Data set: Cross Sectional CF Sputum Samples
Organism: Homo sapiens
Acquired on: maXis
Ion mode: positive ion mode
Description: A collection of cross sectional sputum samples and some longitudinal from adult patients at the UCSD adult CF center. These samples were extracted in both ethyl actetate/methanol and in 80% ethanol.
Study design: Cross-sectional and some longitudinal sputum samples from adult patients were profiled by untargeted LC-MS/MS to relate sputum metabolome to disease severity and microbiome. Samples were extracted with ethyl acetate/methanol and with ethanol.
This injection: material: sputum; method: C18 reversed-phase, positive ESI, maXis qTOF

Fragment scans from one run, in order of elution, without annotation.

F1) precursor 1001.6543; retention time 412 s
79.969 [100], 104.087 [105], 184.061 [659], 185.088 [183], 225.156 [93], 283.007 [88], 339.284 [287], 366.134 [141], 369.217 [110], 382.755 [95], 385.002 [108], 387.882 [98], 462.289 [194], 463.292 [227], 475.206 [101], 480.306 [768], 482.288 [138], 483.223 [128], 496.334 [191], 497.321 [128], 502.285 [136], 518.321 [783], 518.388 [96], 519.324 [299], 521.643 [100], 522.351 [999], 522.445 [98], 523.357 [456], 524.067 [100], 524.270 [548], 524.357 [272], 544.335 [153], 545.331 [153], 877.460 [100], 956.448 [93], 997.536 [110]

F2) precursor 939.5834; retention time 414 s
131.057 [80], 184.068 [71], 246.912 [82], 288.698 [72], 315.158 [68], 357.200 [75], 394.164 [79], 417.123 [73], 417.240 [70], 438.308 [77], 459.249 [144], 460.276 [360], 461.099 [71], 461.285 [109], 477.663 [64], 482.261 [101], 482.349 [113], 495.081 [75], 496.339 [185], 497.340 [246], 498.341 [68], 502.287 [999], 502.370 [147], 502.490 [68], 503.289 [218], 504.337 [214], 505.352 [182], 518.322 [83], 534.310 [72], 544.337 [252], 545.338 [65], 568.367 [67], 585.388 [66], 630.208 [80], 698.339 [67], 852.473 [74]

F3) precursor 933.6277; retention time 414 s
104.090 [107], 171.947 [42], 184.061 [115], 254.161 [63], 273.740 [45], 312.341 [42], 346.155 [41], 400.218 [41], 417.235 [39], 438.294 [96], 446.263 [42], 459.246 [60], 461.304 [45], 462.285 [42], 478.315 [42], 482.350 [97], 483.361 [44], 486.278 [42], 494.210 [51], 496.336 [999], 497.340 [480], 498.342 [105], 502.286 [103], 504.357 [45], 518.318 [71], 519.320 [45], 520.323 [45], 522.342 [43], 540.222 [51], 544.338 [44], 546.273 [45], 546.347 [42], 568.817 [46], 569.353 [45], 593.791 [48], 783.578 [55]

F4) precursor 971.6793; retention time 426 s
86.076 [25], 104.090 [102], 105.093 [33], 124.992 [26], 134.993 [22], 140.055 [26], 199.102 [21], 270.170 [22], 284.809 [21], 287.701 [24], 366.302 [20], 381.848 [22], 446.267 [21], 464.309 [29], 471.275 [33], 473.263 [21], 504.337 [29], 507.376 [34], 507.412 [22], 508.276 [69], 508.372 [999], 509.272 [23], 509.375 [225], 510.233 [22], 510.295 [22], 510.359 [68], 513.309 [23], 530.353 [145], 531.363 [64], 532.337 [39], 571.338 [34], 571.372 [22], 610.340 [23], 632.634 [28], 648.189 [25], 756.509 [23]

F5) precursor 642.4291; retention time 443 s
89.040 [97], 93.049 [125], 96.077 [140], 181.078 [107], 193.070 [113], 193.869 [138], 217.030 [140], 222.132 [97], 245.981 [113], 286.981 [197], 301.134 [541], 302.137 [259], 303.048 [123], 341.297 [107], 342.307 [107], 342.333 [127], 359.918 [136], 363.253 [286], 364.276 [999], 364.382 [113], 365.279 [187], 366.221 [103], 366.270 [123], 388.728 [105], 465.233 [125], 479.359 [105], 498.257 [95], 519.168 [115], 526.287 [331], 527.293 [136], 540.148 [109], 582.164 [101], 605.263 [117], 613.232 [95], 639.396 [105], 640.426 [123]

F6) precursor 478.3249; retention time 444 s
63.060 [100], 115.056 [108], 123.106 [112], 124.063 [135], 124.990 [114], 140.056 [235], 153.894 [98], 154.997 [147], 159.079 [122], 173.005 [100], 199.047 [92], 211.146 [104], 215.014 [133], 216.053 [106], 240.084 [90], 256.130 [92], 260.167 [147], 277.178 [92], 285.276 [80], 285.319 [126], 293.235 [100], 294.827 [80], 301.130 [110], 303.980 [100], 306.309 [159], 307.323 [82], 308.356 [100], 310.302 [345], 310.327 [165], 337.101 [133], 337.265 [80], 339.273 [100], 339.298 [77], 341.296 [999], 364.272 [106], 421.267 [86]

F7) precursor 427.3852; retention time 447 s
85.008 [119], 107.029 [126], 109.930 [143], 112.102 [117], 114.996 [130], 118.033 [126], 133.982 [132], 155.001 [113], 155.073 [96], 158.013 [52], 184.067 [102], 222.880 [96], 241.043 [93], 243.149 [76], 244.917 [85], 253.857 [135], 253.949 [72], 260.967 [117], 267.263 [91], 280.948 [98], 299.243 [54], 322.677 [117], 324.321 [999], 325.225 [128], 325.322 [195], 326.107 [50], 326.323 [76], 336.266 [82]

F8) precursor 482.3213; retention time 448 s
60.077 [100], 85.083 [127], 86.075 [96], 87.085 [107], 95.081 [140], 97.083 [80], 98.965 [116], 99.101 [125], 104.088 [227], 109.085 [91], 124.984 [84], 125.077 [76], 140.051 [76], 142.063 [113], 154.997 [91], 178.226 [74], 184.062 [80], 184.197 [91], 197.147 [78], 199.027 [102], 207.776 [85], 246.187 [91], 268.265 [80], 285.273 [151], 288.924 [74], 307.310 [82], 310.307 [182], 337.101 [87], 337.872 [98], 341.183 [96], 341.301 [999], 342.300 [245], 343.298 [127], 343.346 [96], 365.172 [102], 415.351 [94]

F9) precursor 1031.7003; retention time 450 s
104.089 [141], 184.059 [80], 200.848 [73], 240.081 [60], 242.177 [62], 256.821 [60], 258.100 [77], 282.994 [65], 325.372 [64], 341.293 [77], 356.006 [58], 363.256 [60], 437.234 [90], 490.359 [74], 493.918 [62], 497.303 [57], 506.352 [78], 511.383 [65], 524.367 [999], 525.373 [220], 525.418 [62], 526.332 [61], 526.371 [108], 546.343 [360], 547.347 [120], 548.310 [58], 548.359 [108], 550.376 [106], 552.300 [146], 594.120 [69], 642.257 [70], 728.608 [65], 731.482 [58], 747.320 [66], 767.127 [58], 784.402 [58]

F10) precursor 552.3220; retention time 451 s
86.075 [124], 98.961 [71], 98.979 [64], 105.034 [82], 106.033 [83], 109.068 [83], 113.081 [64], 121.085 [66], 123.110 [71], 124.986 [77], 129.082 [63], 142.924 [67], 155.001 [65], 158.008 [64], 167.969 [64], 173.004 [57], 174.031 [61], 176.057 [70], 184.062 [999], 184.090 [75], 185.067 [76], 186.063 [98], 294.321 [77], 334.344 [65], 363.244 [67], 367.316 [279], 368.322 [113], 380.305 [86], 387.248 [66], 390.238 [63], 461.261 [63], 462.261 [59], 491.246 [104], 492.243 [65], 550.390 [59], 552.318 [87]

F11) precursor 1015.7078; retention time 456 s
104.086 [131], 107.952 [94], 168.057 [150], 184.055 [131], 233.018 [113], 252.159 [103], 283.118 [140], 338.095 [100], 388.963 [98], 399.252 [100], 414.100 [127], 440.829 [113], 488.305 [156], 504.288 [152], 510.304 [127], 532.369 [113], 546.347 [240], 548.293 [152], 549.290 [113], 550.076 [98], 550.383 [999], 550.537 [131], 551.389 [322], 552.325 [156], 552.399 [300], 555.221 [115], 572.370 [220], 588.378 [107], 668.413 [115], 695.033 [107], 697.089 [117], 703.307 [94], 740.575 [94], 876.688 [100], 877.401 [117], 884.605 [94]

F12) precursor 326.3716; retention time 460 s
123.097 [55], 135.105 [60], 147.063 [72], 151.051 [45], 170.096 [33], 177.156 [62], 183.068 [30], 184.191 [87], 186.210 [391], 187.095 [63], 187.211 [49], 198.077 [34], 209.140 [27], 214.236 [29], 310.310 [70], 316.320 [56], 321.888 [40], 326.372 [999]

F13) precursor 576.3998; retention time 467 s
86.079 [221], 104.090 [269], 124.988 [105], 134.994 [84], 138.039 [96], 164.911 [68], 172.868 [96], 175.137 [96], 184.059 [999], 196.045 [81], 211.030 [89], 214.903 [81], 232.078 [81], 252.266 [89], 256.155 [91], 258.950 [71], 259.097 [120], 264.165 [63], 283.268 [84], 314.054 [91], 337.889 [78], 341.307 [117], 361.231 [96], 371.152 [78], 382.023 [86], 393.347 [78], 429.276 [117], 433.314 [70], 449.241 [89], 501.127 [76], 540.332 [66], 555.323 [75], 558.378 [83], 574.396 [86], 574.591 [76], 576.407 [287]

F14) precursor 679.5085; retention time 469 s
57.009 [86], 85.036 [86], 122.943 [121], 124.919 [118], 140.053 [110], 158.005 [88], 169.117 [108], 184.063 [125], 185.063 [88], 199.965 [116], 208.970 [123], 268.929 [145], 300.865 [106], 312.003 [90], 313.255 [100], 337.100 [116], 339.283 [123], 348.277 [123], 350.270 [98], 350.934 [88], 351.243 [999], 352.248 [286], 353.243 [116], 414.257 [131], 443.307 [145], 465.219 [106], 473.198 [127], 492.372 [114], 493.409 [110], 499.308 [90], 518.253 [100], 552.282 [104], 556.364 [108], 557.285 [118], 676.480 [133], 677.354 [112]

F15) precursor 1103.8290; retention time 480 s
168.051 [166], 184.062 [145], 226.094 [114], 265.152 [114], 333.153 [100], 342.771 [143], 350.860 [109], 373.904 [147], 377.258 [297], 394.740 [107], 401.262 [262], 450.929 [147], 523.475 [117], 584.412 [131], 586.957 [117], 587.414 [100], 603.534 [119], 613.592 [105], 667.504 [117], 671.995 [119], 704.404 [147], 725.553 [999], 725.635 [136], 726.563 [811], 726.663 [124], 727.555 [243], 728.511 [205], 728.521 [152], 728.560 [109], 747.413 [102], 783.512 [105], 798.518 [162], 809.583 [159], 813.332 [169], 852.694 [114], 871.963 [138]

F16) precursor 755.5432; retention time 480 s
120.076 [23], 129.048 [20], 146.970 [46], 147.102 [24], 175.140 [25], 184.061 [341], 215.174 [20], 313.262 [21], 313.903 [21], 315.176 [27], 315.236 [22], 337.261 [25], 361.269 [23], 362.276 [57], 363.245 [34], 377.261 [340], 377.315 [35], 378.267 [98], 392.288 [22], 401.033 [28], 401.262 [999], 402.265 [283], 403.269 [76], 404.121 [22], 753.463 [23]

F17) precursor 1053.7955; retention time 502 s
313.262 [38], 317.286 [39], 431.195 [54], 484.977 [46], 502.294 [50], 504.944 [36], 517.263 [40], 544.500 [34], 584.243 [35], 638.681 [35], 666.190 [37], 666.477 [185], 667.481 [140], 667.617 [34], 669.464 [35], 704.942 [35], 706.019 [40], 723.531 [54], 725.291 [48], 725.553 [999], 725.656 [43], 726.556 [401], 726.789 [34], 727.284 [50], 727.561 [154], 728.062 [36], 728.514 [196], 729.387 [48], 741.419 [35], 757.534 [39], 767.557 [46], 782.555 [38], 791.612 [39], 824.647 [36], 994.704 [49], 1020.521 [36]

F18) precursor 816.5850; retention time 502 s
72.084 [111], 123.091 [89], 134.994 [86], 146.966 [215], 147.974 [110], 161.069 [91], 184.063 [999], 185.059 [89], 186.071 [110], 207.977 [110], 257.079 [115], 292.102 [118], 316.769 [108], 366.136 [108], 373.203 [137], 431.153 [99], 478.325 [92], 486.988 [91], 611.535 [123], 627.517 [89], 629.538 [152], 631.556 [87], 633.524 [97], 633.612 [91], 634.528 [118], 635.109 [99], 636.539 [171], 657.210 [84], 667.485 [125], 757.512 [219], 758.514 [212], 759.524 [226], 760.535 [168], 761.538 [91], 782.574 [89], 816.581 [176]

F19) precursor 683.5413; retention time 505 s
85.078 [48], 104.095 [53], 133.075 [45], 135.103 [50], 151.991 [52], 211.033 [46], 237.976 [53], 242.276 [43], 302.965 [66], 325.261 [61], 332.145 [52], 337.098 [81], 345.245 [49], 349.207 [71], 350.212 [58], 351.229 [71], 352.792 [43], 353.173 [58], 353.261 [999], 353.315 [48], 353.670 [48], 353.995 [45], 354.264 [262], 354.296 [90], 355.265 [139], 357.193 [58], 360.096 [45], 368.248 [49], 379.280 [84], 380.277 [52], 429.290 [50], 430.085 [45], 442.333 [52], 503.298 [59], 505.297 [42], 681.351 [46]

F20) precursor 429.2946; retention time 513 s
120.065 [140], 133.010 [101], 149.110 [106], 154.998 [78], 165.083 [95], 207.195 [101], 213.149 [112], 214.108 [71], 239.936 [95], 254.240 [78], 265.019 [121], 275.100 [84], 285.175 [145], 304.135 [78], 304.191 [97], 309.264 [80], 324.268 [95], 324.325 [54], 340.280 [88], 370.743 [63], 409.215 [117], 424.656 [78], 427.302 [95], 429.291 [999]

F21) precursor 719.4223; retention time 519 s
104.089 [49], 124.984 [62], 174.063 [59], 176.859 [45], 181.013 [41], 184.061 [999], 185.065 [80], 186.066 [59], 247.238 [48], 265.245 [45], 285.276 [46], 319.247 [52], 325.206 [35], 337.265 [35], 360.205 [52], 361.270 [34], 364.325 [35], 379.278 [41], 393.253 [39], 427.779 [35], 457.746 [35], 475.194 [46], 483.254 [49], 487.094 [35], 496.346 [41], 540.467 [36], 561.539 [36], 575.506 [66], 576.511 [43], 577.520 [57], 666.484 [49], 677.158 [39], 679.400 [44], 707.832 [48], 716.431 [34], 719.422 [479]

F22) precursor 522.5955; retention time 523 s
93.055 [72], 96.018 [61], 104.093 [135], 105.051 [91], 125.042 [59], 139.097 [111], 140.055 [104], 141.107 [98], 167.027 [64], 171.104 [77], 184.059 [99], 246.247 [69], 271.310 [81], 293.187 [79], 302.118 [110], 348.353 [152], 349.346 [71], 351.218 [71], 359.202 [57], 363.173 [104], 365.164 [123], 366.373 [66], 379.266 [91], 392.347 [74], 427.114 [54], 447.343 [61], 450.165 [72], 462.056 [91], 503.360 [123], 506.397 [57], 519.277 [54], 519.503 [77], 520.410 [111], 520.446 [74], 520.596 [91], 522.592 [999]

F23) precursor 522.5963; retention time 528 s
140.053 [109], 143.072 [121], 165.085 [123], 175.090 [149], 184.057 [70], 189.116 [97], 205.060 [75], 208.077 [101], 224.107 [125], 235.202 [83], 240.842 [89], 254.275 [91], 264.256 [89], 295.233 [93], 300.837 [79], 315.292 [79], 325.196 [111], 339.123 [68], 339.284 [109], 342.981 [70], 347.280 [93], 348.343 [119], 348.760 [68], 351.223 [161], 382.335 [121], 415.112 [115], 419.221 [62], 421.214 [60], 464.174 [89], 472.913 [95], 517.466 [66], 520.265 [81], 520.809 [115], 520.904 [68], 520.990 [81], 522.592 [999]

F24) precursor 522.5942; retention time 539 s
85.080 [47], 95.072 [64], 99.103 [41], 117.039 [65], 166.989 [42], 182.085 [33], 184.062 [70], 221.079 [51], 235.159 [41], 270.306 [35], 271.312 [40], 271.338 [34], 272.292 [64], 284.045 [34], 293.756 [39], 305.698 [56], 323.127 [46], 324.705 [55], 327.221 [33], 333.290 [49], 337.035 [42], 341.301 [49], 344.286 [56], 366.316 [48], 377.225 [52], 381.313 [41], 382.226 [38], 382.755 [50], 442.362 [39], 446.343 [47], 459.952 [39], 473.822 [39], 516.883 [33], 519.363 [33], 520.587 [47], 522.593 [999]

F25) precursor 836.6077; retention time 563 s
86.079 [102], 117.074 [95], 138.886 [107], 146.968 [163], 152.043 [114], 182.966 [107], 184.062 [999], 185.064 [252], 191.064 [129], 289.228 [97], 341.301 [113], 344.784 [97], 430.922 [109], 436.773 [116], 484.885 [95], 499.189 [105], 504.248 [130], 550.579 [134], 577.498 [116], 628.682 [109], 650.510 [172], 652.967 [100], 725.543 [100], 756.555 [125], 766.580 [120], 768.497 [116], 773.505 [145], 774.520 [105], 775.524 [97], 778.526 [111], 780.482 [111], 781.504 [102], 832.585 [98], 834.544 [127], 834.598 [120], 834.663 [118]

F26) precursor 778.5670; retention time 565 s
107.068 [91], 120.949 [72], 124.984 [77], 145.091 [69], 145.985 [69], 146.969 [99], 157.092 [76], 184.061 [999], 185.064 [121], 208.169 [77], 267.078 [87], 287.237 [72], 288.931 [80], 292.973 [102], 305.271 [71], 337.268 [93], 360.352 [87], 362.265 [81], 385.268 [74], 387.278 [159], 389.299 [72], 392.282 [78], 467.253 [78], 577.524 [93], 595.474 [74], 596.468 [77], 599.503 [302], 634.513 [150], 638.547 [81], 639.571 [80], 723.491 [145], 724.494 [128], 733.520 [148], 734.508 [72], 766.564 [98], 776.635 [123]

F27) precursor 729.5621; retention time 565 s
91.038 [52], 91.057 [51], 97.083 [46], 109.084 [73], 111.096 [52], 134.988 [66], 145.105 [46], 146.967 [88], 167.086 [48], 184.061 [999], 185.067 [75], 185.097 [48], 249.244 [49], 265.251 [92], 308.303 [51], 337.267 [131], 337.963 [48], 338.274 [72], 339.285 [98], 340.286 [68], 357.264 [57], 361.268 [71], 362.274 [169], 363.269 [73], 364.274 [56], 390.274 [72], 542.490 [63], 543.482 [51], 544.502 [62], 587.536 [129], 589.574 [72], 666.479 [59], 667.482 [66], 667.553 [48], 725.558 [70], 726.559 [52]

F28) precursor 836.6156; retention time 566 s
117.074 [94], 146.966 [161], 164.981 [80], 177.214 [77], 184.061 [999], 184.875 [80], 185.060 [87], 198.848 [77], 219.200 [77], 237.219 [84], 242.035 [106], 363.283 [103], 424.992 [83], 457.206 [84], 463.215 [97], 630.548 [91], 649.517 [158], 650.522 [91], 651.531 [94], 652.548 [86], 653.564 [83], 683.318 [80], 734.508 [81], 745.454 [83], 752.378 [92], 767.573 [80], 768.582 [130], 773.510 [121], 774.499 [104], 774.602 [81], 780.549 [78], 808.565 [80], 832.563 [81], 833.592 [110], 834.592 [259], 836.612 [233]

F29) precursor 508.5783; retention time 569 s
98.967 [81], 104.091 [144], 142.958 [75], 176.073 [121], 180.883 [90], 187.125 [121], 193.980 [119], 194.116 [115], 199.162 [134], 226.997 [81], 228.071 [85], 242.273 [125], 242.840 [115], 244.839 [92], 254.273 [100], 256.286 [111], 262.933 [96], 270.023 [79], 282.307 [94], 282.997 [88], 283.315 [119], 287.321 [90], 302.149 [83], 346.780 [102], 355.122 [106], 381.119 [115], 381.344 [125], 386.240 [106], 394.204 [102], 400.115 [108], 425.214 [111], 440.420 [96], 445.903 [77], 492.554 [73], 506.241 [104], 508.579 [999]

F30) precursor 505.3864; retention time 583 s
89.041 [459], 102.043 [333], 117.078 [304], 125.080 [264], 133.074 [999], 133.102 [270], 144.058 [344], 151.086 [304], 166.073 [454], 176.049 [333], 177.102 [362], 178.105 [287], 197.063 [253], 210.050 [390], 216.913 [528], 223.138 [316], 268.992 [281], 296.143 [321], 296.173 [321], 309.125 [276], 310.321 [253], 346.799 [276], 358.863 [270], 374.208 [408], 389.227 [264], 393.293 [327], 420.020 [258], 426.868 [316], 447.222 [431], 447.281 [321], 470.112 [276], 470.358 [258], 475.321 [270], 485.008 [264], 485.359 [379], 503.357 [293]

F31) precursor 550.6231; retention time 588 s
87.024 [122], 125.120 [158], 134.988 [115], 154.994 [105], 160.930 [120], 183.087 [105], 205.097 [127], 223.046 [163], 226.938 [129], 237.139 [124], 252.220 [134], 256.251 [96], 257.255 [100], 261.124 [117], 282.306 [110], 288.006 [103], 306.157 [110], 323.160 [120], 329.231 [134], 337.102 [110], 346.788 [103], 369.199 [117], 376.882 [127], 385.174 [146], 395.239 [115], 414.287 [110], 427.287 [127], 447.832 [103], 448.707 [146], 459.292 [105], 490.990 [108], 509.539 [155], 535.557 [108], 548.392 [131], 548.561 [127], 550.628 [999]

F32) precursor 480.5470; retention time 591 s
96.071 [125], 104.000 [100], 119.044 [125], 141.100 [91], 154.996 [77], 177.100 [134], 185.876 [72], 193.978 [86], 203.084 [90], 212.233 [66], 216.085 [95], 229.276 [81], 231.110 [111], 237.106 [61], 242.273 [70], 242.304 [82], 242.843 [93], 245.259 [82], 246.962 [75], 257.175 [61], 261.063 [95], 262.239 [106], 263.251 [107], 289.141 [73], 289.208 [77], 337.098 [122], 337.171 [72], 340.039 [100], 341.257 [107], 343.180 [86], 346.917 [84], 371.437 [97], 464.520 [95], 476.057 [81], 478.285 [61], 480.548 [999]

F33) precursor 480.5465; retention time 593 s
90.962 [227], 107.072 [128], 111.050 [113], 122.089 [124], 133.077 [81], 154.057 [75], 176.057 [116], 177.047 [92], 184.879 [83], 195.089 [120], 208.881 [81], 216.910 [77], 225.031 [100], 226.946 [120], 228.266 [116], 243.280 [75], 256.257 [105], 257.245 [86], 270.307 [83], 288.117 [101], 304.354 [75], 307.181 [81], 311.074 [77], 312.032 [75], 315.144 [96], 326.330 [71], 338.097 [98], 341.312 [81], 345.164 [81], 349.923 [103], 380.413 [69], 421.210 [90], 421.255 [88], 425.251 [90], 443.257 [75], 480.546 [999]

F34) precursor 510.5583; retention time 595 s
85.047 [80], 90.957 [67], 142.113 [72], 158.954 [61], 165.039 [82], 176.052 [69], 184.014 [56], 206.984 [75], 207.066 [72], 212.228 [72], 223.120 [70], 238.114 [87], 241.259 [71], 254.239 [65], 254.277 [95], 258.276 [62], 259.293 [81], 260.816 [81], 263.994 [56], 282.276 [74], 320.115 [91], 326.819 [71], 329.181 [66], 395.310 [59], 421.165 [91], 424.136 [79], 449.368 [61], 453.139 [61], 465.417 [80], 470.742 [66], 492.535 [74], 504.730 [56], 505.856 [56], 507.360 [71], 508.580 [999], 510.558 [354]

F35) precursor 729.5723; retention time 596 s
86.075 [251], 91.031 [150], 96.005 [129], 97.046 [152], 97.082 [136], 104.087 [155], 117.076 [134], 126.862 [129], 133.080 [148], 135.082 [131], 177.099 [232], 183.079 [148], 184.062 [999], 221.123 [157], 247.230 [256], 294.346 [136], 305.271 [138], 310.822 [131], 337.267 [825], 338.270 [307], 339.282 [776], 340.287 [199], 361.270 [155], 362.756 [164], 368.069 [138], 371.226 [136], 391.277 [235], 392.288 [230], 393.281 [136], 419.283 [136], 450.832 [131], 495.492 [155], 496.338 [131], 589.548 [155], 666.457 [131], 711.553 [213]

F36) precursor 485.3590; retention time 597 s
68.058 [84], 101.043 [127], 104.093 [114], 109.085 [131], 111.063 [96], 116.039 [102], 133.073 [135], 147.100 [110], 158.957 [114], 162.116 [96], 163.000 [137], 184.875 [90], 212.031 [112], 240.229 [121], 242.837 [86], 254.273 [82], 256.022 [100], 257.986 [82], 267.280 [84], 268.287 [90], 268.702 [131], 269.296 [123], 271.050 [96], 282.075 [98], 288.161 [82], 341.294 [112], 341.334 [92], 352.934 [100], 365.123 [84], 379.147 [137], 380.142 [82], 436.491 [82], 466.512 [96], 483.355 [88], 483.559 [106], 485.358 [999]

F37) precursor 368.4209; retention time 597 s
101.043 [102], 111.023 [125], 143.058 [66], 148.095 [104], 167.913 [128], 173.034 [104], 176.044 [70], 184.875 [85], 185.879 [132], 191.076 [81], 212.057 [66], 230.129 [136], 231.126 [64], 234.082 [94], 243.140 [106], 250.131 [81], 271.155 [66], 283.135 [96], 294.063 [74], 312.177 [151], 321.226 [91], 324.314 [102], 325.337 [68], 326.341 [98], 351.025 [57], 353.386 [85], 366.229 [89], 368.421 [999]

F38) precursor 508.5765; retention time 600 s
86.082 [78], 105.053 [84], 117.048 [89], 127.091 [74], 139.060 [135], 154.991 [83], 176.025 [73], 177.076 [81], 184.880 [70], 234.014 [75], 254.279 [75], 258.266 [81], 266.273 [67], 268.294 [97], 282.304 [126], 284.291 [86], 284.803 [68], 291.983 [89], 298.305 [81], 347.327 [78], 350.187 [84], 352.301 [67], 365.126 [67], 368.927 [90], 375.066 [75], 377.229 [83], 378.202 [77], 413.300 [94], 424.181 [93], 431.257 [67], 442.065 [67], 449.241 [67], 462.355 [73], 464.504 [81], 492.551 [105], 508.577 [999]

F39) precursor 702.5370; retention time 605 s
86.075 [64], 90.959 [56], 102.030 [50], 104.085 [64], 109.084 [59], 117.076 [67], 124.990 [50], 133.070 [85], 141.100 [48], 162.037 [49], 165.875 [59], 166.080 [59], 168.082 [49], 184.061 [999], 185.070 [72], 192.091 [49], 216.917 [49], 223.055 [48], 265.181 [55], 267.146 [52], 286.045 [51], 296.026 [58], 304.684 [67], 308.287 [91], 339.283 [181], 341.014 [53], 355.065 [71], 360.024 [56], 364.256 [112], 391.280 [57], 495.368 [50], 500.118 [52], 522.570 [65], 623.400 [51], 699.442 [59], 699.534 [48]

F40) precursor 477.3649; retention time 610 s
83.071 [272], 97.083 [305], 109.085 [256], 116.090 [235], 133.072 [320], 133.088 [219], 147.102 [369], 158.949 [320], 165.909 [256], 167.019 [401], 184.880 [278], 186.878 [310], 199.103 [294], 213.027 [289], 226.754 [251], 229.111 [262], 231.077 [320], 241.027 [299], 242.271 [363], 246.846 [299], 247.171 [283], 256.258 [999], 256.293 [358], 276.100 [294], 284.286 [235], 299.301 [363], 347.176 [289], 357.159 [230], 383.361 [230], 401.336 [235], 406.899 [235], 438.099 [246], 451.148 [224], 472.904 [337], 475.224 [235], 475.315 [267]
